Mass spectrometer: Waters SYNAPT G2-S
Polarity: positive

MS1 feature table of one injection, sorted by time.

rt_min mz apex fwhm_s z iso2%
11.62 631.384 2.7e3 4 - -
11.64 761.433 5.0e3 14 - -
11.64 843.383 5.0e3 7 - -
11.64 609.372 3.1e3 6 - -
11.64 587.362 3.0e3 4 - -
11.66 556.451 3.4e3 5 - -
11.66 607.361 3.0e3 22 - -
11.66 124.964 2.4e3 29 - -
11.66 115.964 1.3e3 23 - -
11.67 467.247 5.6e3 5 - -
11.67 712.318 4.9e3 5 2 -
11.67 132.077 4.9e3 5 - -
11.67 621.322 4.2e3 6 - -
11.67 407.247 3.7e3 8 - -
11.67 565.849 2.4e3 6 2 -
11.69 543.334 3.9e3 8 2 -
11.69 567.824 2.7e3 4 - -
11.69 367.254 2.6e3 12 - -
11.69 559.269 2.1e3 25 - -
11.71 832.495 5.3e3 7 1 -
11.71 1024.605 4.4e3 5 1 -
11.71 397.289 4.1e3 6 - -
11.71 437.258 3.2e3 41 - -
11.71 428.370 3.0e3 16 - -
11.71 499.311 2.7e3 5 - -
11.71 523.799 2.7e3 7 - -
11.71 425.285 2.5e3 6 - -
11.71 505.300 2.0e3 7 - -
11.71 299.108 1.9e3 27 - -
11.71 366.208 1.7e3 11 - -
11.72 105.069 5.3e3 8 - -
11.72 546.350 4.0e3 4 - -
11.72 876.515 3.0e3 6 - -
11.72 501.787 2.4e3 5 - -
11.72 985.533 1.9e3 6 1 -
11.72 358.366 1.6e3 4 - -
11.72 174.076 1.5e3 21 - -
11.72 230.246 1.3e3 24 - -
11.74 529.342 5.4e3 5 - -
11.74 796.534 4.2e3 4 - -
11.74 941.516 3.8e3 7 1 -
11.74 383.306 2.2e3 14 - -
11.74 876.531 1.8e3 5 - -
11.74 479.772 1.7e3 7 - -
11.74 607.385 1.3e3 11 - -
11.76 463.293 3.7e3 5 - -
11.76 957.482 3.3e3 5 - -
11.78 677.400 4.7e3 10 - -
11.78 913.460 4.7e3 3 - -
11.79 374.375 5.0e3 6 - -
11.79 869.434 4.6e3 7 - -
11.79 335.216 3.9e3 13 - -
11.79 825.412 3.9e3 6 1 -
11.79 677.408 3.6e3 10 - -
11.79 899.504 2.0e3 8 - -
11.79 163.074 1.3e3 10 - -
11.81 635.353 4.7e3 5 - -
11.81 707.429 3.3e3 21 1 -
11.81 788.462 2.8e3 9 - -
11.81 321.238 2.4e3 9 - -
11.81 787.460 2.4e3 8 - -
11.81 743.430 2.1e3 9 - -
11.81 629.514 2.1e3 17 - -
11.81 744.439 1.7e3 7 - -
11.81 356.293 1.6e3 25 - -
11.81 756.544 1.5e3 15 - -
11.84 809.433 5.5e3 7 1 -
11.84 104.106 4.4e3 5 - -
11.84 781.384 3.6e3 6 - -
11.84 745.355 3.0e3 6 - -
11.84 843.401 1.9e3 13 - -
11.86 570.466 4.9e3 7 - -
11.86 611.178 1.7e3 25 - -
11.86 502.289 1.7e3 11 - -
11.86 298.308 1.4e3 8 - -
11.86 135.116 1.2e3 12 - -
11.86 161.131 1.2e3 7 - -
11.86 395.196 8.3e2 8 - -
11.87 269.206 4.7e3 5 - -
11.87 307.260 4.1e3 5 - -
11.87 721.388 4.0e3 8 - -
11.87 381.237 3.7e3 7 - -
11.87 567.296 2.6e3 15 - -
11.87 291.192 2.5e3 7 - -
11.87 175.147 1.3e3 16 - -
11.87 450.271 1.1e3 7 - -
11.87 133.100 1.0e3 7 - -
11.89 313.231 5.1e3 4 - -
11.89 509.280 5.1e3 7 - -
11.89 948.467 4.8e3 4 - -
11.89 471.327 4.4e3 4 - -
11.89 931.440 2.4e3 5 - -
11.89 677.359 1.9e3 4 - -
11.89 119.085 1.2e3 8 - -
11.89 521.288 1.1e3 13 - -
11.89 124.086 1.0e3 10 - -
11.89 425.284 8.4e2 8 - -
11.91 444.327 5.3e3 4 - -
11.91 315.178 3.8e3 4 - -
11.91 628.377 3.0e3 6 - -
